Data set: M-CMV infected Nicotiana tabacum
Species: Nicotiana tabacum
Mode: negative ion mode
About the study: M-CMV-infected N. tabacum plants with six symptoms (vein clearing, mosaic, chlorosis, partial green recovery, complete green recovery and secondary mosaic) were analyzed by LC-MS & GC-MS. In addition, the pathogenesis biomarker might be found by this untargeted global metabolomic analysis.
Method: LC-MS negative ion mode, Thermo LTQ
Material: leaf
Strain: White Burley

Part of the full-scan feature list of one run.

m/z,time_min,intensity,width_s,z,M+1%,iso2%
909.4,5.52,1.6e4,15,-,-,-
409.4,5.52,1.2e4,2,1,21,-
712.6,5.53,1.4e5,6,1,41,14
483.4,5.53,4.2e4,2,1,25,-
285.7,5.53,3.8e4,2,-,-,-
489.3,5.53,2.0e4,2,-,-,-
857.6,5.53,8.4e3,5,-,-,-
683.7,5.53,5.2e3,3,-,-,-
305.2,5.54,3.1e5,2,1,21,3
286.6,5.54,9.4e4,2,1,22,-
924.6,5.54,7.7e4,22,-,-,-
774.8,5.54,1.9e4,5,-,-,-
333.5,5.54,1.8e4,38,-,-,-
685.6,5.54,1.2e4,7,1,45,29
381.5,5.54,9.2e3,2,-,-,-
886.5,5.54,7.0e3,3,-,-,-
284.5,5.54,6.6e3,4,-,-,-
942.5,5.54,5.6e3,12,-,-,-
734.7,5.54,5.6e3,6,-,-,-
561.7,5.54,4.8e3,7,-,-,-
743.6,5.54,1.2e5,6,1,43,14
839.6,5.54,5.7e4,4,1,49,24
750.6,5.54,1.2e4,7,-,-,-
741.7,5.54,8.3e3,3,-,-,-
255.3,5.55,1.7e6,2,1,18,2
675.4,5.55,1.2e5,2,1,38,12
511.1,5.55,5.0e4,2,1,30,-
396.3,5.55,1.8e4,2,1,26,7
697.6,5.55,1.0e4,2,-,-,-
601.2,5.55,8.8e3,2,-,-,-
908.9,5.55,8.7e3,3,-,-,-
587.4,5.55,7.9e3,2,1,46,-
804.8,5.55,6.4e3,3,-,-,-
876.7,5.55,5.9e3,2,-,-,-
509.2,5.55,5.0e3,4,-,-,-
473.5,5.55,3.9e5,2,1,31,7
534.8,5.55,5.3e4,2,1,28,-
918.6,5.55,6.4e3,4,-,-,-
804.6,5.55,5.8e3,3,-,-,-
353.2,5.55,5.3e3,3,-,-,-
